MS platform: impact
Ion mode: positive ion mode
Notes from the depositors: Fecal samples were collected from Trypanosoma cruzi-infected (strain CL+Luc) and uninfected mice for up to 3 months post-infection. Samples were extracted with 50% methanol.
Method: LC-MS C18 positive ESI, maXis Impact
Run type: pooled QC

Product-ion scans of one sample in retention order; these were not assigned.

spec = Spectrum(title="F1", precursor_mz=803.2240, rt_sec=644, peakList=[(803.2237, 1.00), (467.3119, 0.22), (496.3325, 0.19), (438.2894, 0.15), (554.3744, 0.14), (409.2724, 0.12), (795.5477, 0.11), (117.0962, 0.11), (737.5014, 0.11), (447.2951, 0.11), (525.3523, 0.10), (175.1381, 0.10), (679.4595, 0.09), (186.1285, 0.09), (467.8106, 0.09), (583.3879, 0.09), (621.4188, 0.09), (505.3326, 0.08), (380.2489, 0.08), (525.8516, 0.08), (438.7941, 0.08), (612.4153, 0.08), (389.2553, 0.07), (563.3758, 0.07), (99.0866, 0.07), (496.8300, 0.07), (583.8972, 0.06), (115.0813, 0.06), (233.1787, 0.06), (215.1517, 0.06), (796.5515, 0.05), (409.7737, 0.05), (783.5355, 0.05), (554.8760, 0.05), (351.2280, 0.05), (157.1247, 0.05)])

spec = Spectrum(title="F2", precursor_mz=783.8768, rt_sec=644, peakList=[(783.8751, 1.00), (467.3105, 0.17), (496.3339, 0.16), (447.2921, 0.15), (175.1379, 0.14), (409.2713, 0.13), (438.2899, 0.13), (525.3571, 0.11), (612.4238, 0.10), (563.3774, 0.09), (380.2492, 0.09), (737.5068, 0.08), (157.1109, 0.08), (621.4196, 0.08), (554.3766, 0.08), (438.7937, 0.08), (505.3365, 0.08), (679.4615, 0.08), (117.0966, 0.08), (186.1299, 0.07), (525.8548, 0.07), (233.1765, 0.07), (389.2545, 0.07), (157.1260, 0.07), (467.8143, 0.07), (87.0509, 0.06), (99.0870, 0.06), (313.1992, 0.06), (380.7526, 0.05), (496.8340, 0.05), (583.3934, 0.05), (371.2439, 0.05), (554.8817, 0.04), (409.7698, 0.04), (351.2299, 0.04), (108.0912, 0.04)])

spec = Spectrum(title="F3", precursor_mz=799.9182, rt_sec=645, peakList=[(496.3321, 1.00), (467.3128, 0.84), (117.0955, 0.78), (525.3513, 0.74), (409.2699, 0.73), (438.2921, 0.72), (679.4619, 0.66), (447.2926, 0.59), (795.5414, 0.52), (554.3762, 0.51), (175.1374, 0.46), (496.8340, 0.46), (505.3367, 0.44), (525.8529, 0.44), (467.8139, 0.42), (737.5020, 0.42), (612.4166, 0.40), (612.9183, 0.39), (389.2537, 0.39), (563.3774, 0.39), (186.1283, 0.39), (621.4171, 0.38), (554.8790, 0.37), (583.3911, 0.36), (438.7927, 0.36), (380.2494, 0.36), (157.1276, 0.31), (115.0806, 0.30), (409.7706, 0.30), (796.5478, 0.29), (87.0503, 0.29), (583.8935, 0.28), (233.1776, 0.27), (738.5122, 0.26), (313.1984, 0.25), (380.7480, 0.25)])

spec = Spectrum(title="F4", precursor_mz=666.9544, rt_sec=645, peakList=[(666.9539, 1.00), (117.0969, 0.14), (467.3123, 0.13), (525.3538, 0.12), (497.3247, 0.12), (438.2930, 0.11), (583.3928, 0.10), (496.3323, 0.10), (226.9560, 0.09), (554.3742, 0.09), (613.4061, 0.08), (409.2679, 0.08), (584.3867, 0.08), (555.3647, 0.07), (526.3470, 0.07), (526.8467, 0.07), (623.3981, 0.07), (467.8186, 0.06), (410.2607, 0.06), (496.8297, 0.06), (175.1377, 0.06), (525.8494, 0.06), (233.1781, 0.06), (555.8704, 0.06), (642.4301, 0.05), (583.9083, 0.05), (87.0498, 0.05), (505.3334, 0.05), (605.4117, 0.05), (431.2810, 0.05)])

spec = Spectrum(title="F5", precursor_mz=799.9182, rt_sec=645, peakList=[(496.3332, 1.00), (438.2905, 0.75), (467.3120, 0.70), (525.3525, 0.66), (409.2707, 0.57), (554.3738, 0.56), (175.1376, 0.53), (447.2928, 0.51), (795.5419, 0.50), (679.4612, 0.49), (117.0955, 0.46), (380.2509, 0.46), (737.5040, 0.43), (438.7902, 0.38), (496.8350, 0.37), (563.3779, 0.36), (467.8091, 0.36), (525.8555, 0.36), (612.4151, 0.34), (505.3351, 0.34), (621.4200, 0.34), (796.5499, 0.33), (157.1273, 0.33), (186.1280, 0.33), (99.0857, 0.32), (583.3984, 0.31), (389.2556, 0.28), (313.2018, 0.27), (409.7736, 0.26), (87.0503, 0.25), (583.8878, 0.25), (273.1893, 0.24), (351.2271, 0.23), (554.8754, 0.23), (233.1777, 0.22), (612.9158, 0.22)])

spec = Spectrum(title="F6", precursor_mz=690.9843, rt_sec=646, peakList=[(688.7174, 1.00), (688.9672, 0.70), (688.4747, 0.70), (689.2228, 0.46), (689.4636, 0.35), (117.0962, 0.20), (677.7083, 0.16), (409.2709, 0.15), (226.9536, 0.15), (583.3922, 0.13), (496.3406, 0.13), (677.4576, 0.12), (467.3147, 0.11), (380.2496, 0.11), (175.1411, 0.11), (216.9264, 0.11), (554.3740, 0.11), (667.4557, 0.10), (431.2726, 0.10), (87.0491, 0.09), (438.2853, 0.09), (525.3439, 0.09), (467.8102, 0.09), (569.3710, 0.09), (99.0847, 0.09), (678.2159, 0.09), (396.2469, 0.08), (468.3099, 0.08), (424.2765, 0.08), (677.9644, 0.08), (489.3271, 0.08), (389.2528, 0.08), (688.2246, 0.08), (562.3712, 0.08), (496.8395, 0.07), (603.4019, 0.07)])

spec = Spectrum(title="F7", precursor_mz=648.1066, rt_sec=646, peakList=[(648.1044, 1.00), (644.6893, 0.73), (644.9406, 0.58), (645.1904, 0.52), (644.4391, 0.39), (645.4426, 0.35), (646.4364, 0.22), (87.0508, 0.19), (117.0965, 0.19), (226.9538, 0.16), (216.9248, 0.15), (612.4131, 0.13), (525.3552, 0.13), (438.7973, 0.12), (447.2952, 0.12), (554.3715, 0.12), (505.3306, 0.11), (645.9363, 0.11), (475.2903, 0.11), (446.2831, 0.11), (409.2733, 0.10), (389.2570, 0.10), (496.3340, 0.09), (467.8191, 0.09), (504.3403, 0.09), (634.4391, 0.09), (438.2867, 0.08), (645.6965, 0.08), (175.1362, 0.08), (563.3689, 0.08), (203.1304, 0.08), (409.7768, 0.08), (463.2866, 0.08), (562.3638, 0.08)])

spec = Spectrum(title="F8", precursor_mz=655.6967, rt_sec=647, peakList=[(655.6968, 1.00), (504.3325, 0.11), (525.3481, 0.10), (117.0969, 0.10), (475.3062, 0.09), (447.2945, 0.09), (446.2910, 0.08), (409.2733, 0.08), (438.2854, 0.08), (533.3470, 0.08), (612.4126, 0.07), (157.1075, 0.07), (505.3395, 0.07), (226.9561, 0.07), (620.4093, 0.07), (431.2834, 0.07), (438.7908, 0.07), (525.8486, 0.07), (583.8889, 0.07), (583.3998, 0.07), (371.2452, 0.07), (467.3096, 0.06), (216.9271, 0.06), (467.8127, 0.06), (487.3328, 0.06), (591.3911, 0.06), (313.1966, 0.06), (175.1349, 0.06), (562.3669, 0.06), (489.3208, 0.05), (496.3372, 0.05), (417.2626, 0.05), (389.2587, 0.05), (563.3714, 0.05), (115.0810, 0.05), (405.2518, 0.05)])

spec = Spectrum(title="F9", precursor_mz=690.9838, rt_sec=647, peakList=[(688.7172, 1.00), (688.9653, 0.98), (688.4667, 0.78), (689.2166, 0.61), (689.4580, 0.33), (226.9565, 0.29), (409.2682, 0.27), (216.9271, 0.20), (687.9735, 0.19), (117.0962, 0.18), (677.7156, 0.18), (447.2960, 0.16), (313.1990, 0.14), (175.1358, 0.14), (496.8424, 0.14), (677.9581, 0.13), (688.2112, 0.13), (511.3328, 0.13), (409.7687, 0.13), (496.3349, 0.12), (677.4517, 0.12), (667.7910, 0.11), (186.1295, 0.11), (679.4580, 0.10), (591.3842, 0.10), (670.9587, 0.10), (477.2974, 0.10), (467.3088, 0.10), (395.2548, 0.10), (475.3104, 0.10), (526.3479, 0.09), (548.3563, 0.09), (563.3684, 0.09), (429.2844, 0.09), (408.2625, 0.09), (453.8018, 0.08)])

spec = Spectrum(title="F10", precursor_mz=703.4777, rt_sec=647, peakList=[(703.4798, 1.00), (699.9686, 0.22), (226.9559, 0.20), (117.0947, 0.13), (554.3772, 0.12), (496.8365, 0.12), (446.2862, 0.12), (438.2945, 0.11), (175.1395, 0.11), (99.0854, 0.11), (700.4720, 0.11), (467.3034, 0.10), (554.8812, 0.10), (563.3804, 0.10), (489.3238, 0.09), (547.3644, 0.09), (417.2671, 0.09), (591.3846, 0.09), (700.2226, 0.08), (89.0659, 0.08), (496.3383, 0.08), (233.1779, 0.08), (158.9701, 0.08), (612.4138, 0.07), (362.9290, 0.07), (447.2944, 0.07), (525.3585, 0.07), (546.3585, 0.07), (453.2953, 0.07), (197.1196, 0.07), (526.3488, 0.07), (679.4592, 0.07), (505.3379, 0.07), (569.8735, 0.07), (701.4769, 0.07), (569.3768, 0.06)])

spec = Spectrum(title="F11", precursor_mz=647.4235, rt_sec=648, peakList=[(644.6893, 1.00), (644.9406, 0.80), (647.4278, 0.73), (644.4405, 0.69), (645.1920, 0.64), (645.4373, 0.20), (117.0976, 0.15), (87.0511, 0.13), (175.1365, 0.13), (645.6945, 0.12), (621.4216, 0.11), (380.2474, 0.09), (644.5164, 0.08), (505.3416, 0.08), (226.9549, 0.08), (447.2950, 0.08), (389.2520, 0.08), (496.3255, 0.08), (90.9833, 0.07), (380.7535, 0.07), (598.4061, 0.07), (525.3568, 0.07), (583.3909, 0.07), (452.3008, 0.07), (157.1071, 0.07), (467.3133, 0.07), (644.3304, 0.07), (460.3039, 0.06), (158.9670, 0.06), (554.3688, 0.06), (216.9318, 0.06), (525.8600, 0.06)])

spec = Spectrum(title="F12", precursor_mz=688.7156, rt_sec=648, peakList=[(688.7177, 1.00), (409.2703, 0.34), (496.3370, 0.33), (583.3977, 0.33), (554.3668, 0.32), (686.1199, 0.31), (226.9559, 0.30), (447.2906, 0.30), (667.7836, 0.29), (438.2844, 0.28), (679.4697, 0.27), (525.3536, 0.27), (438.7892, 0.26), (99.0861, 0.25), (186.1294, 0.25), (108.0924, 0.24), (175.1372, 0.24), (117.0978, 0.22), (599.3892, 0.22), (453.2969, 0.21), (380.2420, 0.21), (439.2801, 0.21), (686.4647, 0.20), (216.9271, 0.20), (389.2544, 0.19), (157.1275, 0.19), (584.3914, 0.19), (435.2894, 0.18), (686.7961, 0.18), (512.3366, 0.17), (425.2602, 0.17), (554.8724, 0.17), (351.2284, 0.17), (467.8141, 0.17), (521.3350, 0.17), (461.2978, 0.16)])

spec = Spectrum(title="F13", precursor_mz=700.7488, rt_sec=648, peakList=[(698.4547, 1.00), (698.9573, 0.69), (226.9547, 0.48), (117.0965, 0.44), (447.2936, 0.26), (468.3013, 0.26), (157.1264, 0.25), (496.3264, 0.24), (460.3032, 0.23), (681.4636, 0.23), (526.3389, 0.23), (133.0918, 0.22), (505.3245, 0.22), (504.3279, 0.22), (563.3746, 0.21), (389.2511, 0.21), (175.1386, 0.21), (99.0861, 0.21), (419.2688, 0.20), (438.2899, 0.20), (233.1791, 0.20), (554.3823, 0.20), (446.2924, 0.20), (621.4139, 0.20), (612.4144, 0.19), (475.3018, 0.19), (158.9710, 0.19), (583.3904, 0.18), (686.4612, 0.18), (699.2374, 0.17), (431.2816, 0.17), (409.2685, 0.16), (467.3167, 0.16), (525.3539, 0.16), (681.2181, 0.16), (555.3602, 0.15)])

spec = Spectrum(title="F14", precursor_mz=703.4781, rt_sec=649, peakList=[(703.4763, 1.00), (226.9547, 0.24), (117.0963, 0.15), (175.1389, 0.12), (157.1283, 0.10), (699.9678, 0.09), (409.2690, 0.09), (389.2539, 0.08), (438.2881, 0.08), (700.4742, 0.07), (489.3310, 0.07), (554.3709, 0.07), (438.7903, 0.07), (496.3297, 0.07), (525.8557, 0.07), (439.2806, 0.07), (99.0846, 0.06), (402.2582, 0.06), (512.3297, 0.06), (525.3486, 0.06), (612.9173, 0.06), (621.4230, 0.06), (563.3797, 0.06), (505.3418, 0.06), (468.2962, 0.06), (518.8483, 0.06), (410.2655, 0.06), (526.3522, 0.06), (583.3992, 0.06), (562.3732, 0.06), (186.1310, 0.06), (395.2515, 0.05), (460.3061, 0.05), (679.4607, 0.05), (409.7645, 0.05), (367.2250, 0.05)])

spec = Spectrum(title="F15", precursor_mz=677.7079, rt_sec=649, peakList=[(677.7078, 1.00), (467.3142, 0.17), (525.3557, 0.15), (496.3368, 0.13), (554.3734, 0.13), (438.2878, 0.12), (496.8325, 0.12), (612.4121, 0.11), (675.4583, 0.11), (583.3943, 0.11), (497.3246, 0.10), (635.4227, 0.10), (675.9538, 0.10), (389.2510, 0.10), (409.2667, 0.10), (99.0860, 0.09), (577.8849, 0.09), (525.8567, 0.08), (606.3976, 0.08), (403.2553, 0.08), (151.0897, 0.08), (489.3259, 0.08), (380.2483, 0.08), (554.8828, 0.08), (563.3730, 0.07), (373.2352, 0.07), (612.9203, 0.07), (431.2806, 0.07), (371.2410, 0.07), (548.3572, 0.07), (664.4376, 0.07), (157.1259, 0.07), (117.0960, 0.07), (175.1377, 0.07)])

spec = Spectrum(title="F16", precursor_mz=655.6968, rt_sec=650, peakList=[(655.6949, 1.00), (467.3065, 0.07), (438.2924, 0.07), (99.0861, 0.07), (226.9562, 0.07), (496.3286, 0.07), (525.3502, 0.06), (417.2672, 0.06), (562.3691, 0.06), (533.3474, 0.06), (621.4128, 0.06), (117.0966, 0.05), (583.3939, 0.05), (554.3742, 0.05), (554.8761, 0.05), (525.8478, 0.05), (380.2529, 0.05), (438.7946, 0.05), (460.3093, 0.05), (402.2654, 0.05), (637.4144, 0.05), (446.2905, 0.04), (409.2680, 0.04), (175.1364, 0.04), (591.8911, 0.04), (482.3188, 0.04), (496.8372, 0.04), (158.9677, 0.04), (429.2827, 0.04), (504.3257, 0.04), (591.3978, 0.04), (351.2232, 0.03), (547.3661, 0.03), (233.1788, 0.03), (605.4061, 0.03), (463.2914, 0.03)])

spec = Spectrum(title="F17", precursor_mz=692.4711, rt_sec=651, peakList=[(692.4694, 1.00), (667.4551, 0.22), (688.9651, 0.20), (226.9565, 0.16), (667.7896, 0.15), (409.2691, 0.13), (689.4503, 0.12), (496.3330, 0.11), (689.2109, 0.10), (99.0867, 0.10), (679.4592, 0.08), (117.0954, 0.08), (525.3519, 0.08), (175.1378, 0.08), (467.3125, 0.08), (554.3741, 0.08), (583.3900, 0.08), (438.7958, 0.07), (157.1265, 0.07), (612.4097, 0.07), (438.2885, 0.07), (519.3304, 0.07), (409.7679, 0.07), (374.2342, 0.07), (313.1988, 0.07), (475.3142, 0.07), (489.3193, 0.07), (668.1272, 0.07), (87.0501, 0.07), (445.2845, 0.07), (677.7125, 0.07), (90.9845, 0.07), (591.3955, 0.07), (690.4445, 0.07), (620.4113, 0.06), (521.3348, 0.06)])

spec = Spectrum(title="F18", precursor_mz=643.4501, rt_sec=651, peakList=[(640.9117, 1.00), (640.4118, 0.95), (641.4225, 0.36), (496.3320, 0.30), (438.2871, 0.26), (617.4146, 0.22), (467.3114, 0.20), (525.8552, 0.19), (641.1860, 0.17), (117.0962, 0.17), (641.9128, 0.16), (525.3496, 0.15), (617.9086, 0.14), (424.2735, 0.13), (482.3116, 0.13), (453.3039, 0.12), (540.3554, 0.12), (175.0371, 0.12), (505.3327, 0.12), (87.0471, 0.11), (511.8460, 0.11), (226.9526, 0.11), (621.4102, 0.11), (90.9808, 0.10), (177.1166, 0.09), (157.1257, 0.09), (511.3397, 0.09), (619.4136, 0.09)])

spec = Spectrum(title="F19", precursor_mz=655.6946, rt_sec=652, peakList=[(655.6953, 1.00), (467.3096, 0.10), (409.2722, 0.08), (117.0954, 0.07), (446.2896, 0.07), (447.2972, 0.06), (525.3562, 0.06), (496.3271, 0.06), (438.2890, 0.06), (583.3959, 0.06), (417.2709, 0.05), (554.3728, 0.05), (380.2474, 0.05), (533.3433, 0.05), (591.3961, 0.05), (504.3296, 0.05), (99.0859, 0.05), (409.7723, 0.04), (563.3799, 0.04), (405.2483, 0.04), (226.9556, 0.04), (475.3000, 0.04), (482.3148, 0.04), (651.4354, 0.04), (554.8766, 0.04), (496.8366, 0.04), (216.9244, 0.04), (620.4126, 0.04), (467.8112, 0.04), (561.3597, 0.04), (489.3221, 0.04), (583.9031, 0.04), (505.3358, 0.04), (621.4130, 0.04), (388.2448, 0.04), (649.4420, 0.03)])

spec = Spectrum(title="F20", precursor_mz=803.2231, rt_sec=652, peakList=[(803.2234, 1.00), (467.3115, 0.15), (525.3524, 0.13), (496.3334, 0.13), (409.2697, 0.13), (438.2885, 0.12), (117.0963, 0.11), (795.5447, 0.10), (679.4601, 0.09), (438.7919, 0.09), (505.3350, 0.09), (525.8544, 0.09), (737.5043, 0.09), (186.1295, 0.08), (447.2962, 0.08), (583.8999, 0.08), (554.3741, 0.08), (389.2523, 0.08), (380.2490, 0.07), (563.3782, 0.07), (467.8121, 0.07), (409.7707, 0.06), (612.4176, 0.06), (496.8346, 0.06), (583.3937, 0.06), (621.4160, 0.06), (99.0855, 0.06), (175.1373, 0.06), (554.8727, 0.06), (351.2267, 0.05), (641.4349, 0.05), (796.5432, 0.05), (612.9155, 0.05), (157.1264, 0.05), (380.7494, 0.04), (233.1792, 0.04)])

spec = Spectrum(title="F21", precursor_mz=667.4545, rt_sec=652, peakList=[(667.4525, 1.00), (117.0969, 0.16), (409.2709, 0.12), (226.9552, 0.12), (87.0498, 0.12), (438.2902, 0.11), (496.3308, 0.09), (554.3730, 0.09), (525.3547, 0.08), (467.3065, 0.08), (410.2624, 0.07), (563.3808, 0.07), (447.2950, 0.07), (158.9692, 0.07), (313.2001, 0.07), (175.1371, 0.07), (389.2534, 0.06), (526.3491, 0.06), (373.2447, 0.06), (613.4098, 0.06), (525.8567, 0.05), (623.3994, 0.05), (233.1745, 0.05), (505.3351, 0.05), (496.8351, 0.05)])

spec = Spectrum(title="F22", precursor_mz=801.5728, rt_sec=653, peakList=[(117.0968, 1.00), (496.3322, 0.98), (467.3114, 0.92), (409.2718, 0.91), (438.2888, 0.86), (175.1376, 0.85), (525.3529, 0.84), (737.5035, 0.82), (389.2532, 0.77), (554.3748, 0.67), (583.3936, 0.67), (795.5441, 0.67), (447.2948, 0.66), (621.4196, 0.64), (679.4557, 0.60), (563.3784, 0.53), (505.3359, 0.52), (157.1090, 0.51), (496.8337, 0.51), (380.2500, 0.50), (525.8558, 0.49), (467.8163, 0.47), (641.4305, 0.44), (215.1504, 0.43), (157.1258, 0.43), (438.7878, 0.43), (115.0808, 0.42), (554.8762, 0.41), (409.7705, 0.41), (186.1285, 0.40), (233.1788, 0.39), (583.8991, 0.37), (680.4639, 0.35), (351.2276, 0.34), (99.0855, 0.33), (612.4198, 0.32)])

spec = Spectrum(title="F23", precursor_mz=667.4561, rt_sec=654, peakList=[(667.4548, 1.00), (117.0974, 0.11), (409.2734, 0.10), (496.3335, 0.09), (438.2915, 0.09), (175.1386, 0.08), (87.0501, 0.08), (467.3133, 0.07), (584.3937, 0.07), (621.4184, 0.07), (438.7913, 0.06), (447.2984, 0.06), (554.3807, 0.06), (525.8537, 0.06), (583.3969, 0.05), (158.9707, 0.05), (380.2489, 0.05), (505.3310, 0.05), (226.9541, 0.05), (526.3426, 0.05), (439.2795, 0.05), (555.3594, 0.05), (409.7748, 0.04), (651.7688, 0.04)])

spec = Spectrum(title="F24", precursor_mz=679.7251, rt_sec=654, peakList=[(677.7122, 1.00), (677.9628, 0.90), (677.4584, 0.89), (677.4131, 0.48), (678.2110, 0.36), (676.4577, 0.19), (117.0962, 0.19), (467.3098, 0.16), (525.3522, 0.14), (554.3751, 0.13), (666.9512, 0.12), (525.8540, 0.11), (554.8785, 0.11), (216.9266, 0.11), (621.4257, 0.11), (583.4020, 0.10), (175.1391, 0.10), (642.4274, 0.10), (467.8139, 0.10), (496.3366, 0.09), (641.9422, 0.09), (380.2529, 0.09), (447.2898, 0.09), (438.7904, 0.09), (186.1263, 0.08), (410.2574, 0.08), (677.1130, 0.08), (545.3721, 0.07), (677.2802, 0.07), (409.2727, 0.07), (505.3331, 0.07), (409.7730, 0.07), (438.2877, 0.06)])

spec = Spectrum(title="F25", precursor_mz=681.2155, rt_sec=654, peakList=[(681.2140, 1.00), (677.7144, 0.63), (678.2101, 0.54), (677.9615, 0.42), (678.4550, 0.23), (677.4658, 0.21), (666.9575, 0.15), (409.2682, 0.14), (496.3295, 0.13), (525.3523, 0.13), (226.9549, 0.12), (583.4060, 0.12), (679.4581, 0.12), (175.1385, 0.12), (612.4202, 0.11), (117.0955, 0.11), (677.4193, 0.10), (389.2574, 0.09), (157.1095, 0.09), (679.4167, 0.09), (157.1276, 0.09), (380.2487, 0.08), (216.9268, 0.08), (467.3114, 0.08), (666.6968, 0.08), (438.2932, 0.08), (438.7949, 0.07), (525.8644, 0.07), (409.7690, 0.07), (496.8355, 0.07), (666.4486, 0.07), (366.2377, 0.07), (402.2602, 0.07), (678.7050, 0.07), (467.8033, 0.07), (468.3031, 0.07)])

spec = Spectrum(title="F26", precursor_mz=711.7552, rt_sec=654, peakList=[(709.7419, 1.00), (709.9881, 0.93), (692.2167, 0.87), (692.4728, 0.73), (117.0948, 0.70), (709.4948, 0.70), (691.9684, 0.67), (467.3130, 0.61), (710.2386, 0.59), (496.3319, 0.58), (554.3769, 0.50), (175.1403, 0.46), (496.8373, 0.45), (380.2487, 0.41), (389.2564, 0.41), (438.2867, 0.37), (583.3926, 0.36), (409.2679, 0.32), (576.3857, 0.29), (679.4445, 0.27), (395.2579, 0.27), (226.9547, 0.27), (99.0854, 0.25), (563.3627, 0.24), (708.4728, 0.24), (216.9291, 0.24), (407.2277, 0.23), (438.7926, 0.23), (467.8166, 0.23), (686.4587, 0.22), (554.8740, 0.22), (418.2558, 0.22), (313.2017, 0.22), (475.3145, 0.22), (497.3334, 0.22), (446.2926, 0.21)])

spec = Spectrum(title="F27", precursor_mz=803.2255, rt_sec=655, peakList=[(803.2247, 1.00), (467.3124, 0.21), (438.2919, 0.19), (496.3325, 0.16), (409.2720, 0.12), (447.2950, 0.12), (525.3552, 0.12), (117.0967, 0.11), (554.3734, 0.10), (505.3380, 0.10), (737.5045, 0.10), (380.2506, 0.09), (621.4183, 0.09), (795.5471, 0.09), (679.4643, 0.09), (525.8569, 0.09), (389.2546, 0.08), (583.3980, 0.08), (175.1387, 0.08), (554.8771, 0.08), (467.8113, 0.07), (612.4176, 0.07), (563.3768, 0.06), (157.1264, 0.06), (583.8976, 0.06), (496.8353, 0.06), (99.0860, 0.06), (796.5540, 0.05), (186.1287, 0.05), (641.4395, 0.05), (409.7717, 0.05), (233.1788, 0.05), (351.2294, 0.05), (438.7939, 0.05), (612.9195, 0.05), (157.1095, 0.05)])

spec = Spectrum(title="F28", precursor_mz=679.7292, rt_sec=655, peakList=[(677.9621, 1.00), (677.7132, 0.71), (677.4559, 0.70), (677.4166, 0.60), (678.2129, 0.49), (676.7897, 0.26), (676.4554, 0.24), (554.3754, 0.20), (467.3102, 0.16), (380.2540, 0.15), (117.0966, 0.15), (583.3962, 0.15), (525.3504, 0.13), (409.7776, 0.12), (642.9310, 0.12), (438.7873, 0.11), (467.8130, 0.11), (496.3307, 0.11), (438.2985, 0.11), (547.3596, 0.10), (313.2047, 0.10), (676.9562, 0.10), (431.2750, 0.10), (497.3297, 0.10), (504.3307, 0.10), (226.9555, 0.10), (447.2968, 0.09), (489.3206, 0.09), (511.3383, 0.09), (677.2151, 0.09), (677.1160, 0.09), (424.2753, 0.09), (612.4111, 0.09), (666.4476, 0.09), (563.3787, 0.09)])

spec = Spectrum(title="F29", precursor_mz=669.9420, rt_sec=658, peakList=[(667.4531, 1.00), (667.7890, 0.77), (666.9563, 0.66), (666.7057, 0.65), (667.1070, 0.62), (666.7742, 0.54), (668.1238, 0.49), (667.2059, 0.39), (666.4536, 0.35), (669.9405, 0.25), (226.9556, 0.11), (667.7103, 0.09), (158.9695, 0.06), (117.0959, 0.05), (655.6973, 0.05), (655.4482, 0.04), (87.0507, 0.04), (525.3563, 0.04), (656.1941, 0.04), (651.7784, 0.04), (655.9447, 0.04), (417.2594, 0.03), (467.3129, 0.03), (667.9798, 0.03), (563.3765, 0.03), (115.0784, 0.03), (651.4330, 0.03), (438.2979, 0.03), (612.4158, 0.03), (621.4144, 0.03), (667.6097, 0.03), (313.2096, 0.03), (641.9425, 0.03), (667.6505, 0.03), (409.2785, 0.02)])

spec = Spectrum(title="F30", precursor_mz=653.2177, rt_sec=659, peakList=[(651.4441, 1.00), (651.7021, 0.86), (496.3297, 0.70), (563.3803, 0.59), (525.3594, 0.56), (438.2916, 0.55), (554.3788, 0.53), (409.2711, 0.51), (475.3175, 0.51), (226.9563, 0.50), (216.9258, 0.47), (467.8113, 0.46), (547.3663, 0.44), (621.4178, 0.43), (463.2853, 0.42), (533.3531, 0.42), (417.2652, 0.42), (380.2456, 0.41), (388.7481, 0.40), (583.9022, 0.38), (175.1372, 0.36), (186.1288, 0.35), (447.2895, 0.35), (389.2503, 0.35), (233.1822, 0.34), (467.3109, 0.34), (583.3886, 0.34), (496.8400, 0.34), (505.3331, 0.31), (562.3739, 0.30), (612.4202, 0.30), (402.2626, 0.26), (313.2079, 0.26), (351.2233, 0.26)])
